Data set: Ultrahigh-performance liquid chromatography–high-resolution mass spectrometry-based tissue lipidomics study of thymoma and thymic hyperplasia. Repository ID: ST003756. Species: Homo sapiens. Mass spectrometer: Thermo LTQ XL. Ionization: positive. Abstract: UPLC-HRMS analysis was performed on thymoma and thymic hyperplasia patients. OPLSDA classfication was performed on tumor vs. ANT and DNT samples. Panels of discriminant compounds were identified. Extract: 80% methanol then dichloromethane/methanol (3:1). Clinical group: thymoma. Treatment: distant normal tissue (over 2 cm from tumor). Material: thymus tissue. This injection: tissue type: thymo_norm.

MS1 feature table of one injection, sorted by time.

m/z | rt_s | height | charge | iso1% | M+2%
645.596 | 907 | 3.7e3 | - | - | -
693.685 | 908 | 6.9e4 | 1 | 30 | 8
710.627 | 908 | 3.0e4 | 1 | 41 | -
682.596 | 908 | 2.7e4 | 1 | 43 | -
708.611 | 908 | 1.6e4 | 1 | 41 | -
630.616 | 908 | 1.3e4 | - | - | -
952.813 | 908 | 6.4e3 | - | - | -
670.608 | 908 | 5.9e3 | 1 | 69 | -
966.069 | 908 | 3.8e3 | - | - | -
809.703 | 908 | 3.5e3 | - | - | -
944.787 | 908 | 3.1e3 | - | - | -
736.642 | 909 | 1.5e4 | 1 | 39 | -
701.569 | 909 | 8.1e3 | - | - | -
643.632 | 909 | 7.3e3 | - | - | -
805.809 | 909 | 6.8e3 | - | - | -
870.694 | 909 | 4.0e3 | - | - | -
822.677 | 909 | 3.2e3 | - | - | -
654.600 | 909 | 3.1e3 | - | - | -
596.596 | 910 | 3.7e4 | - | - | -
950.799 | 910 | 2.9e4 | - | - | -
598.575 | 910 | 2.6e4 | - | - | -
922.768 | 910 | 2.2e4 | - | - | -
196.757 | 910 | 1.1e4 | - | - | -
910.746 | 910 | 1.0e4 | 1 | 66 | -
983.807 | 910 | 9.5e3 | - | - | -
955.776 | 910 | 7.2e3 | - | - | -
754.653 | 910 | 5.3e3 | - | - | -
532.543 | 910 | 4.5e3 | - | - | -
734.628 | 910 | 4.2e3 | - | - | -
1048.798 | 910 | 3.5e3 | - | - | -
897.754 | 910 | 3.5e3 | - | - | -
885.735 | 910 | 3.3e3 | - | - | -
143.081 | 910 | 3.1e3 | - | - | -
191.085 | 910 | 3.1e3 | - | - | -
746.626 | 911 | 6.1e3 | 1 | 70 | -
966.789 | 911 | 4.3e3 | - | - | -
918.773 | 911 | 3.8e3 | 1 | 73 | -
370.294 | 911 | 3.4e3 | - | - | -
565.565 | 911 | 3.1e3 | - | - | -
802.629 | 912 | 2.1e4 | 1 | 42 | -
768.669 | 912 | 9.4e3 | 1 | 58 | -
980.788 | 912 | 8.2e3 | - | - | -
198.645 | 912 | 6.4e3 | - | - | -
646.647 | 912 | 4.6e3 | - | - | -
146.081 | 912 | 3.7e3 | - | - | -
890.742 | 912 | 3.5e3 | - | - | -
938.779 | 913 | 1.7e4 | 1 | 65 | -
923.770 | 913 | 1.4e4 | 1 | 45 | 29
954.773 | 913 | 1.1e4 | - | - | -
796.701 | 913 | 8.8e3 | 1 | 47 | -
934.287 | 913 | 8.0e3 | 1 | 86 | 89
280.096 | 913 | 4.4e3 | - | - | -
1009.822 | 913 | 4.3e3 | - | - | -
896.751 | 913 | 4.2e3 | - | - | -
610.622 | 913 | 3.8e3 | - | - | -
849.735 | 913 | 3.2e3 | - | - | -
812.695 | 914 | 6.4e4 | 1 | 41 | -
822.715 | 914 | 1.5e4 | 1 | 47 | -
951.801 | 914 | 1.5e4 | - | - | -
795.687 | 914 | 1.4e4 | - | - | -
598.602 | 914 | 3.2e3 | - | - | -
314.268 | 914 | 3.0e3 | - | - | -
976.814 | 915 | 1.6e4 | 1 | 69 | 31
834.678 | 915 | 5.9e3 | - | - | -
676.657 | 915 | 4.3e3 | - | - | -
173.201 | 915 | 3.4e3 | - | - | -
900.761 | 915 | 3.4e3 | - | - | -
835.719 | 915 | 3.1e3 | - | - | -
665.690 | 916 | 4.4e4 | 1 | 41 | 7
878.742 | 917 | 1.6e4 | 1 | 62 | -
852.725 | 917 | 5.5e3 | - | - | -
911.734 | 917 | 4.9e3 | - | - | -
848.730 | 917 | 4.4e3 | - | - | -
429.372 | 917 | 3.8e3 | - | - | -
874.746 | 917 | 3.3e3 | - | - | -
618.294 | 917 | 3.3e3 | - | - | -
670.596 | 918 | 4.4e3 | - | - | -
566.548 | 918 | 4.3e3 | - | - | -
593.596 | 918 | 3.1e3 | - | - | -
624.627 | 919 | 2.8e4 | - | - | -
103.645 | 919 | 1.8e4 | - | - | -
909.713 | 919 | 1.6e4 | 1 | 56 | -
100.530 | 919 | 1.2e4 | - | - | -
951.701 | 919 | 7.9e3 | 1 | 44 | -
874.649 | 919 | 6.9e3 | - | - | -
1008.820 | 919 | 5.3e3 | - | - | -
103.756 | 919 | 4.7e3 | - | - | -
936.809 | 919 | 4.5e3 | - | - | -
106.647 | 919 | 4.2e3 | - | - | -
663.450 | 919 | 3.4e3 | - | - | -
674.540 | 919 | 2.9e3 | - | - | -
935.727 | 920 | 1.6e4 | 1 | 56 | 27
106.536 | 920 | 1.2e4 | - | - | -
103.421 | 920 | 1.1e4 | - | - | -
668.653 | 920 | 7.7e3 | - | - | -
925.686 | 920 | 6.9e3 | 1 | 73 | -
228.990 | 920 | 5.1e3 | - | - | -
987.838 | 920 | 4.4e3 | - | - | -
586.538 | 920 | 4.2e3 | - | - | -
829.713 | 921 | 5.0e4 | 1 | 43 | 12
